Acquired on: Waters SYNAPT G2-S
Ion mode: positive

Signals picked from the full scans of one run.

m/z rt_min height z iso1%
339.875 3.65 4.8e2 - -
153.128 3.65 4.6e2 - -
370.864 3.65 3.8e2 - -
290.117 3.65 3.4e2 - -
248.265 3.67 7.1e2 - -
229.876 3.67 6.9e2 - -
244.045 3.67 6.3e2 - -
186.946 3.67 6.3e2 - -
174.132 3.67 5.3e2 - -
345.862 3.67 5.2e2 - -
272.103 3.67 4.0e2 - -
220.949 3.67 3.9e2 - -
258.874 3.67 3.8e2 - -
234.962 3.67 3.7e2 - -
234.951 3.67 3.7e2 - -
366.861 3.67 2.6e2 - -
114.964 3.68 6.5e2 - -
167.146 3.68 5.9e2 - -
240.904 3.68 5.4e2 - -
353.241 3.68 5.3e2 - -
275.989 3.68 5.3e2 - -
222.930 3.68 3.9e2 - -
158.028 3.68 3.4e2 - -
397.856 3.68 3.4e2 - -
378.262 3.68 3.2e2 - -
219.950 3.70 1.7e3 - -
271.934 3.70 6.4e2 - -
291.896 3.70 6.1e2 - -
256.912 3.70 5.0e2 - -
145.954 3.70 4.4e2 - -
141.070 3.70 4.2e2 - -
282.892 3.70 4.0e2 - -
170.918 3.70 3.4e2 - -
298.031 3.70 2.6e2 - -
257.899 3.72 7.0e2 - -
207.997 3.72 6.5e2 - -
357.889 3.72 5.2e2 - -
267.927 3.72 4.8e2 - -
341.886 3.72 4.3e2 - -
273.917 3.72 4.2e2 - -
303.917 3.72 4.0e2 - -
226.941 3.72 3.5e2 - -
350.245 3.72 2.9e2 - -
103.047 3.74 5.8e2 - -
197.911 3.74 5.3e2 - -
254.036 3.74 4.9e2 - -
244.101 3.74 4.7e2 - -
272.913 3.74 4.0e2 - -
212.932 3.74 4.0e2 - -
120.076 3.75 3.5e3 - -
284.103 3.75 1.5e3 - -
316.048 3.75 1.0e3 - -
144.065 3.75 1.0e3 - -
348.115 3.75 8.4e2 - -
232.962 3.75 7.0e2 - -
187.931 3.75 6.9e2 - -
334.873 3.75 6.8e2 - -
166.090 3.75 6.8e2 - -
335.230 3.75 5.2e2 - -
180.072 3.75 4.9e2 - -
277.953 3.75 4.0e2 - -
287.916 3.75 3.1e2 - -
126.968 3.75 3.0e2 - -
116.065 3.75 2.9e2 - -
226.891 3.77 7.7e2 - -
300.072 3.77 4.3e2 - -
359.877 3.77 3.9e2 - -
263.888 3.80 7.3e2 - -
280.263 3.80 6.4e2 - -
159.971 3.80 5.9e2 - -
220.886 3.80 5.4e2 - -
114.942 3.80 4.2e2 - -
261.878 3.80 3.9e2 - -
238.243 3.80 3.8e2 - -
220.876 3.80 3.5e2 - -
214.905 3.80 3.2e2 - -
237.957 3.80 3.2e2 - -
177.963 3.82 6.5e2 - -
323.870 3.82 5.7e2 - -
242.902 3.82 5.2e2 - -
183.940 3.82 3.4e2 - -
165.925 3.82 2.8e2 - -
310.191 3.83 6.8e2 - -
186.929 3.83 6.8e2 - -
331.872 3.83 5.7e2 - -
274.909 3.83 5.2e2 - -
192.928 3.83 3.7e2 - -
179.923 3.83 3.6e2 - -
249.891 3.83 3.0e2 - -
178.915 3.85 1.1e3 - -
382.895 3.85 4.9e2 - -
236.868 3.85 4.4e2 - -
111.111 3.85 4.4e2 - -
273.882 3.85 3.9e2 - -
273.911 3.85 3.3e2 - -
164.925 3.85 3.1e2 - -
266.940 3.85 2.7e2 - -
255.903 3.87 5.0e2 - -
239.256 3.87 4.8e2 - -
396.847 3.87 4.8e2 - -
408.849 3.87 4.2e2 - -
253.878 3.87 4.2e2 - -
339.876 3.87 3.5e2 - -
335.871 3.88 5.5e2 - -
248.883 3.88 5.3e2 - -
179.113 3.88 4.3e2 - -
177.908 3.88 4.3e2 - -
282.886 3.88 4.1e2 - -
281.079 3.88 3.9e2 - -
385.894 3.88 3.9e2 - -
328.209 3.88 3.4e2 - -
186.963 3.88 3.3e2 - -
320.236 3.88 3.1e2 - -
196.922 3.90 8.0e2 - -
234.883 3.90 7.0e2 - -
275.917 3.90 6.5e2 - -
235.890 3.90 3.0e2 - -
114.965 3.92 5.6e2 - -
206.928 3.92 4.3e2 - -
128.968 3.92 2.8e2 - -
269.941 3.94 1.0e3 - -
235.187 3.94 5.3e2 - -
318.904 3.94 5.0e2 - -
157.047 3.94 4.9e2 - -
256.878 3.94 3.8e2 - -
211.906 3.94 2.7e2 - -
260.912 3.95 5.2e2 - -
216.954 3.95 5.2e2 - -
228.910 3.97 8.0e2 - -
257.901 3.97 5.7e2 - -
162.907 3.97 4.6e2 - -
370.865 3.97 4.0e2 - -
253.856 3.97 3.9e2 - -
277.129 3.97 3.2e2 - -
224.918 3.97 3.0e2 - -
209.995 3.99 6.2e2 - -
245.914 3.99 5.9e2 - -
232.907 3.99 4.4e2 - -
176.922 3.99 4.2e2 - -
131.967 3.99 3.9e2 - -
203.191 3.99 3.0e2 - -
130.046 3.99 2.5e2 - -
333.170 4.00 1.6e3 - -
290.889 4.00 8.5e2 - -
355.158 4.00 6.6e2 - -
273.918 4.00 6.5e2 - -
270.913 4.00 6.3e2 - -
270.931 4.00 4.9e2 - -
230.886 4.00 4.6e2 - -
306.888 4.00 4.4e2 - -
333.870 4.00 3.8e2 - -
159.119 4.00 3.6e2 - -
345.860 4.00 3.5e2 - -
110.954 4.02 4.8e2 - -
140.994 4.02 4.4e2 - -
294.878 4.02 3.9e2 - -
250.892 4.02 3.9e2 - -
193.914 4.02 3.8e2 - -
209.953 4.02 3.5e2 - -
179.996 4.04 9.8e2 - -
142.963 4.04 5.3e2 - -
183.970 4.04 5.3e2 - -
355.851 4.04 4.4e2 - -
197.916 4.04 3.3e2 - -
174.905 4.04 2.9e2 - -
224.143 4.07 6.4e2 - -
192.928 4.07 4.8e2 - -
334.915 4.07 4.3e2 - -
297.275 4.07 4.2e2 - -
249.897 4.07 3.6e2 - -
315.086 4.07 3.6e2 - -
183.936 4.07 3.6e2 - -
264.940 4.07 3.0e2 - -
396.851 4.08 5.2e2 - -
167.147 4.08 4.7e2 - -
189.933 4.08 4.5e2 - -
272.911 4.08 4.4e2 - -
232.914 4.08 4.2e2 - -
333.211 4.08 4.2e2 - -
276.932 4.08 3.6e2 - -
213.880 4.08 3.6e2 - -
271.934 4.08 3.5e2 - -
272.906 4.10 6.8e2 - -
137.130 4.10 5.9e2 - -
312.105 4.10 5.4e2 - -
112.960 4.10 5.2e2 - -
197.997 4.10 4.4e2 - -
231.914 4.10 4.4e2 - -
428.101 4.10 4.0e2 - -
138.053 4.10 3.5e2 - -
140.973 4.10 3.4e2 - -
102.947 4.10 3.2e2 - -
344.050 4.12 6.7e2 - -
250.140 4.12 5.1e2 - -
313.310 4.12 4.4e2 - -
179.148 4.12 4.2e2 - -
256.874 4.12 4.2e2 - -
172.935 4.12 3.4e2 - -
195.183 4.12 3.3e2 - -
153.129 4.12 3.2e2 - -
